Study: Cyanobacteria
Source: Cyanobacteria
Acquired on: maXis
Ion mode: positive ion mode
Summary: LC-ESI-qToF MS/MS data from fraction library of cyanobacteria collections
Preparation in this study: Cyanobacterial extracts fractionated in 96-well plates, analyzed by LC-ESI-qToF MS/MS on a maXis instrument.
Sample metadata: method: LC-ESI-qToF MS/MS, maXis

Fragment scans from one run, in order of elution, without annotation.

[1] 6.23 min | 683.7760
[
155.074 = 463
170.087 = 392
201.100 = 359
229.097 = 344
231.065 = 423
236.126 = 751
244.898 = 392
273.994 = 495
277.210 = 368
283.223 = 735
296.221 = 999
317.211 = 471
320.112 = 384
320.255 = 439
337.212 = 415
386.252 = 432
405.199 = 384
405.243 = 352
421.247 = 384
440.172 = 368
444.222 = 448
584.255 = 408
587.133 = 487
628.834 = 399
639.259 = 359
667.223 = 384
670.770 = 384
682.271 = 399
]

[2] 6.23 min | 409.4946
[
136.036 = 704
155.047 = 647
173.132 = 676
175.009 = 732
179.054 = 690
249.022 = 661
250.249 = 661
255.142 = 732
265.060 = 620
295.051 = 647
310.835 = 605
318.867 = 788
333.176 = 760
340.189 = 704
341.208 = 620
343.220 = 746
345.683 = 605
352.191 = 605
364.185 = 605
365.078 = 647
369.127 = 620
370.119 = 633
370.198 = 746
371.190 = 816
374.080 = 830
374.117 = 690
376.082 = 901
391.296 = 999
]

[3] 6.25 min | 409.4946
[
117.066 = 519
121.065 = 539
136.926 = 460
143.002 = 441
148.057 = 460
151.023 = 470
171.002 = 500
175.004 = 529
185.038 = 519
189.238 = 568
190.019 = 529
196.062 = 519
224.110 = 421
233.099 = 490
271.064 = 705
294.235 = 450
333.173 = 754
350.379 = 450
351.188 = 519
357.194 = 450
367.679 = 431
371.156 = 490
374.679 = 470
376.074 = 999
379.207 = 431
390.296 = 450
407.282 = 539
407.344 = 568
]

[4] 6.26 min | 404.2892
[
112.853 = 245
115.032 = 207
127.028 = 398
128.035 = 222
147.090 = 199
147.114 = 207
160.085 = 386
164.998 = 237
196.062 = 930
197.066 = 295
198.061 = 386
199.060 = 207
226.000 = 210
240.069 = 299
244.876 = 233
252.149 = 256
279.150 = 226
290.130 = 237
295.223 = 306
307.071 = 310
310.078 = 218
324.102 = 295
326.098 = 325
328.096 = 222
339.193 = 279
360.080 = 218
362.081 = 329
402.092 = 999
]

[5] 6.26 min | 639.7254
[
103.054 = 562
129.064 = 551
132.030 = 531
151.086 = 489
165.106 = 614
166.084 = 489
232.070 = 520
247.142 = 999
260.162 = 541
265.151 = 698
285.244 = 510
287.153 = 635
287.263 = 562
307.051 = 624
317.214 = 958
320.121 = 531
337.048 = 603
375.207 = 510
435.708 = 531
443.748 = 583
455.116 = 489
458.241 = 489
553.287 = 531
581.184 = 531
583.239 = 562
637.268 = 624
638.104 = 583
638.220 = 531
]

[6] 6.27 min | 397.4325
[
103.058 = 105
136.057 = 94
155.084 = 94
157.058 = 88
169.095 = 98
183.005 = 84
193.078 = 84
223.066 = 103
225.118 = 86
244.173 = 96
273.086 = 100
300.169 = 84
315.168 = 90
317.207 = 999
318.207 = 174
319.224 = 96
322.984 = 90
333.211 = 105
338.097 = 90
349.026 = 111
351.176 = 90
357.141 = 105
358.048 = 92
364.079 = 127
375.157 = 94
385.174 = 98
395.180 = 119
395.272 = 98
]

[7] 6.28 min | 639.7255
[
171.062 = 423
172.115 = 384
185.081 = 392
214.153 = 384
228.131 = 377
262.065 = 645
267.173 = 438
280.264 = 446
293.218 = 400
317.207 = 999
329.279 = 407
345.127 = 377
353.153 = 415
355.173 = 431
386.659 = 423
415.338 = 423
454.131 = 400
456.339 = 769
466.739 = 677
481.693 = 476
509.884 = 392
521.292 = 538
557.310 = 431
573.448 = 384
610.301 = 392
637.175 = 438
637.271 = 415
638.207 = 546
]

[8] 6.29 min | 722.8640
[
117.068 = 219
134.031 = 266
134.952 = 215
159.052 = 238
163.110 = 252
168.952 = 229
229.999 = 210
243.142 = 215
246.107 = 210
259.165 = 219
263.113 = 238
273.158 = 233
291.229 = 247
309.185 = 238
320.161 = 219
320.254 = 471
335.129 = 999
346.101 = 219
371.159 = 388
496.162 = 229
519.327 = 224
541.362 = 383
581.303 = 243
641.082 = 285
645.923 = 215
651.330 = 233
660.380 = 243
705.470 = 271
]

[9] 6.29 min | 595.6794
[
125.985 = 407
139.025 = 371
145.084 = 495
177.055 = 407
196.106 = 442
207.118 = 495
209.110 = 459
222.149 = 362
243.123 = 371
247.937 = 380
251.124 = 398
270.249 = 451
275.098 = 486
283.113 = 459
287.145 = 999
303.213 = 371
320.258 = 389
324.104 = 380
336.091 = 371
360.167 = 530
372.177 = 592
465.124 = 398
469.033 = 415
509.284 = 486
552.202 = 407
589.719 = 398
593.228 = 539
593.703 = 407
]

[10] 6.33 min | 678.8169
[
83.996 = 525
165.049 = 406
171.114 = 914
226.181 = 432
242.141 = 415
247.207 = 660
251.171 = 415
301.139 = 533
339.184 = 516
343.227 = 449
346.242 = 533
356.228 = 406
383.216 = 567
404.022 = 406
413.216 = 432
457.330 = 736
494.342 = 406
500.364 = 584
503.337 = 703
557.301 = 609
575.170 = 440
597.327 = 635
621.878 = 550
658.260 = 449
662.448 = 999
670.275 = 482
676.218 = 423
676.396 = 567
]

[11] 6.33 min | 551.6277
[
117.066 = 618
134.080 = 604
143.083 = 657
169.087 = 578
171.062 = 683
171.088 = 618
176.076 = 591
180.068 = 578
181.105 = 565
186.028 = 565
204.979 = 670
207.109 = 657
213.100 = 591
226.248 = 670
283.143 = 644
326.095 = 999
327.228 = 565
363.293 = 578
401.685 = 604
410.261 = 696
422.391 = 618
465.236 = 604
476.053 = 749
476.209 = 578
484.587 = 657
501.192 = 657
508.248 = 591
549.195 = 815
]

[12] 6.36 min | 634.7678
[
97.028 = 194
120.078 = 557
121.098 = 215
140.142 = 223
163.112 = 215
165.085 = 198
173.035 = 219
209.073 = 337
211.054 = 223
221.136 = 249
224.003 = 228
239.134 = 312
240.132 = 194
242.286 = 219
291.229 = 219
293.215 = 223
334.110 = 194
359.207 = 325
375.201 = 266
393.216 = 219
457.751 = 999
458.251 = 421
459.238 = 236
471.138 = 228
523.272 = 198
619.434 = 202
632.327 = 291
633.210 = 278
]

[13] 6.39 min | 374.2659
[
100.072 = 103
110.971 = 100
117.066 = 112
142.016 = 109
163.115 = 112
181.142 = 107
185.079 = 192
195.141 = 116
199.181 = 103
200.061 = 100
204.060 = 116
238.093 = 114
257.140 = 100
280.851 = 103
293.208 = 181
295.263 = 100
297.199 = 129
301.136 = 109
326.344 = 105
338.102 = 999
339.103 = 288
340.103 = 787
341.103 = 114
342.679 = 103
348.679 = 109
351.180 = 109
353.148 = 100
372.051 = 165
]

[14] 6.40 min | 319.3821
[
85.064 = 47
95.047 = 48
98.117 = 52
99.040 = 58
101.014 = 50
107.084 = 96
118.985 = 60
123.076 = 48
141.048 = 70
145.109 = 60
159.034 = 50
164.978 = 49
169.061 = 56
171.111 = 48
173.108 = 66
178.022 = 56
178.128 = 60
184.191 = 50
195.149 = 67
223.093 = 60
230.074 = 50
240.160 = 48
241.191 = 53
273.089 = 52
275.108 = 48
280.144 = 59
283.203 = 50
317.207 = 999
]

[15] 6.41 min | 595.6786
[
98.058 = 379
137.131 = 387
171.062 = 365
172.068 = 379
197.085 = 379
199.090 = 343
227.129 = 459
239.115 = 394
242.167 = 372
245.146 = 459
256.167 = 394
301.136 = 554
303.134 = 350
317.210 = 854
318.206 = 496
319.216 = 999
325.126 = 350
331.172 = 372
340.149 = 350
376.074 = 583
383.207 = 409
408.196 = 365
457.125 = 365
470.245 = 379
509.271 = 940
593.242 = 481
593.315 = 409
594.127 = 365
]

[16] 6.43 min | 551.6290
[
129.027 = 578
148.113 = 484
171.062 = 484
183.097 = 568
186.086 = 494
199.092 = 820
202.077 = 494
202.159 = 505
208.064 = 473
212.983 = 484
214.062 = 484
232.171 = 515
245.178 = 484
293.055 = 536
315.122 = 578
398.159 = 589
400.159 = 610
455.650 = 484
464.725 = 557
465.247 = 999
466.249 = 704
485.401 = 799
494.921 = 515
513.868 = 726
516.017 = 557
531.169 = 515
548.193 = 526
548.267 = 505
]

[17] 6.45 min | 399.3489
[
106.051 = 66
113.011 = 58
118.017 = 60
119.084 = 67
145.922 = 57
146.950 = 62
155.077 = 57
175.014 = 58
191.012 = 61
199.065 = 61
202.055 = 66
217.015 = 57
270.333 = 57
271.152 = 152
275.128 = 63
280.237 = 58
292.119 = 65
299.156 = 68
301.218 = 156
313.122 = 61
319.221 = 999
320.223 = 268
324.100 = 57
327.199 = 79
342.019 = 57
368.102 = 61
382.172 = 65
393.950 = 71
]

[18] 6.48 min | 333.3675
[
103.052 = 485
132.081 = 435
142.047 = 465
165.085 = 514
187.122 = 534
190.939 = 494
195.099 = 455
203.179 = 455
204.116 = 554
205.118 = 475
206.131 = 524
207.066 = 435
214.925 = 475
231.110 = 494
233.113 = 603
247.128 = 999
248.153 = 435
248.178 = 435
258.277 = 781
259.203 = 415
260.146 = 524
264.060 = 415
275.181 = 465
284.098 = 425
287.924 = 465
292.149 = 435
300.110 = 425
331.181 = 435
]

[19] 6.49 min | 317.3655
[
95.086 = 371
125.093 = 421
127.028 = 578
155.103 = 542
158.052 = 335
196.084 = 335
204.233 = 350
219.143 = 392
228.083 = 371
235.255 = 492
239.107 = 464
241.977 = 321
243.098 = 343
251.086 = 357
251.108 = 350
257.180 = 328
259.184 = 392
261.187 = 350
261.908 = 378
277.208 = 357
279.336 = 392
284.205 = 550
288.728 = 378
294.675 = 357
301.213 = 428
310.078 = 321
315.175 = 350
315.225 = 999
]

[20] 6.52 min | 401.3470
[
73.952 = 56
113.056 = 53
115.010 = 63
118.045 = 60
119.083 = 61
168.064 = 54
179.102 = 65
195.098 = 58
206.222 = 88
222.107 = 54
234.121 = 56
241.067 = 54
262.146 = 61
267.026 = 58
272.034 = 58
300.200 = 56
302.026 = 55
307.169 = 83
317.202 = 94
319.223 = 999
320.223 = 270
321.229 = 135
322.176 = 99
324.092 = 60
359.137 = 61
366.097 = 55
384.115 = 60
399.151 = 275
]

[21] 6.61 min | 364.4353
[
96.076 = 467
125.013 = 478
125.071 = 434
126.977 = 489
127.030 = 967
149.027 = 739
151.005 = 489
174.102 = 445
182.967 = 445
189.128 = 456
205.127 = 608
208.087 = 489
225.073 = 554
243.179 = 434
257.141 = 489
279.981 = 478
286.312 = 673
292.041 = 445
301.090 = 456
319.197 = 500
320.069 = 445
324.102 = 999
342.185 = 575
345.139 = 500
346.282 = 478
362.179 = 445
362.239 = 804
362.686 = 575
]

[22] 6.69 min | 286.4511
[
109.103 = 678
113.967 = 999
125.131 = 892
139.150 = 803
150.105 = 678
151.145 = 838
162.970 = 642
162.990 = 784
181.121 = 945
193.773 = 731
207.161 = 713
211.063 = 838
221.938 = 624
230.258 = 963
231.201 = 803
235.142 = 803
245.057 = 767
248.066 = 696
257.042 = 945
268.264 = 624
268.293 = 678
271.097 = 713
284.168 = 981
284.295 = 713
284.336 = 784
]

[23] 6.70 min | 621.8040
[
95.086 = 116
109.097 = 200
110.103 = 94
191.062 = 106
240.105 = 100
249.101 = 98
272.098 = 141
279.096 = 108
294.180 = 112
315.211 = 94
387.393 = 124
388.401 = 153
405.409 = 330
406.412 = 226
423.415 = 353
424.413 = 177
441.432 = 235
459.441 = 999
460.440 = 328
520.075 = 106
539.142 = 96
551.170 = 98
588.208 = 92
601.444 = 94
604.021 = 98
618.202 = 92
619.421 = 149
620.216 = 102
]

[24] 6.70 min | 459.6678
[
107.085 = 357
125.134 = 357
130.159 = 396
140.112 = 428
149.017 = 373
171.119 = 412
190.158 = 690
196.134 = 476
200.066 = 389
231.089 = 380
245.113 = 412
257.068 = 365
257.218 = 380
323.213 = 412
330.219 = 380
380.005 = 396
401.044 = 396
405.407 = 571
406.429 = 460
415.189 = 951
416.178 = 555
428.053 = 380
440.134 = 999
440.180 = 365
442.116 = 745
443.325 = 396
445.170 = 396
445.661 = 404
]

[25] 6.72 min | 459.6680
[
121.068 = 690
156.072 = 833
167.144 = 606
177.110 = 666
188.062 = 571
191.142 = 630
196.170 = 583
227.118 = 951
241.021 = 701
256.013 = 559
262.004 = 690
263.236 = 571
285.094 = 559
330.132 = 583
366.181 = 583
377.197 = 619
401.051 = 619
408.412 = 595
423.770 = 701
426.055 = 999
439.123 = 654
441.319 = 797
442.142 = 701
444.120 = 725
444.275 = 559
445.354 = 571
457.197 = 571
458.125 = 666
]

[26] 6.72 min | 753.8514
[
120.083 = 448
130.080 = 514
147.087 = 430
165.123 = 439
183.113 = 420
185.035 = 420
193.152 = 486
199.104 = 467
218.083 = 504
289.130 = 542
335.217 = 598
382.187 = 495
396.125 = 467
403.321 = 486
408.038 = 467
411.204 = 420
431.233 = 504
441.241 = 999
442.246 = 551
467.392 = 439
480.164 = 486
595.381 = 458
668.226 = 458
692.991 = 467
714.430 = 430
751.157 = 467
751.203 = 495
751.251 = 542
]

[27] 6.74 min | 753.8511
[
151.074 = 340
180.035 = 355
183.180 = 890
198.095 = 333
257.203 = 601
258.215 = 348
317.210 = 557
357.202 = 348
379.280 = 333
385.176 = 500
399.157 = 326
417.125 = 333
422.694 = 311
441.245 = 898
448.345 = 405
553.294 = 999
555.307 = 326
557.640 = 348
560.133 = 398
587.398 = 333
599.267 = 369
600.842 = 319
676.280 = 326
678.305 = 434
722.202 = 319
746.910 = 326
749.795 = 355
751.460 = 326
]

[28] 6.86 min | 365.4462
[
113.015 = 364
115.051 = 271
116.058 = 311
139.110 = 271
141.045 = 344
142.184 = 318
161.131 = 344
194.047 = 516
195.124 = 324
200.041 = 331
211.036 = 331
213.050 = 390
213.169 = 271
249.044 = 298
275.154 = 284
281.114 = 377
286.110 = 337
286.305 = 582
289.130 = 311
294.999 = 291
298.094 = 357
324.104 = 337
327.220 = 291
331.152 = 304
346.086 = 344
347.212 = 318
363.249 = 999
363.676 = 291
]

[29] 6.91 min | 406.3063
[
108.087 = 88
113.016 = 93
119.085 = 88
139.032 = 119
140.003 = 90
160.086 = 123
185.986 = 103
195.945 = 88
196.062 = 260
197.069 = 128
198.064 = 299
224.906 = 103
321.149 = 99
327.225 = 139
347.087 = 88
357.209 = 93
359.220 = 86
366.133 = 132
368.091 = 149
368.133 = 493
369.137 = 121
369.176 = 103
370.129 = 229
372.125 = 136
373.061 = 147
404.004 = 90
404.107 = 999
404.725 = 103
]

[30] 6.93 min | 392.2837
[
101.018 = 107
107.084 = 213
139.027 = 191
145.055 = 115
159.077 = 154
160.092 = 140
160.985 = 139
165.022 = 178
175.007 = 122
177.002 = 129
181.011 = 113
191.005 = 103
195.050 = 134
198.063 = 227
224.057 = 490
226.055 = 656
249.197 = 105
273.110 = 193
275.111 = 112
311.085 = 193
354.025 = 137
354.113 = 362
355.119 = 159
356.112 = 277
389.268 = 154
390.052 = 199
390.091 = 999
390.264 = 132
]
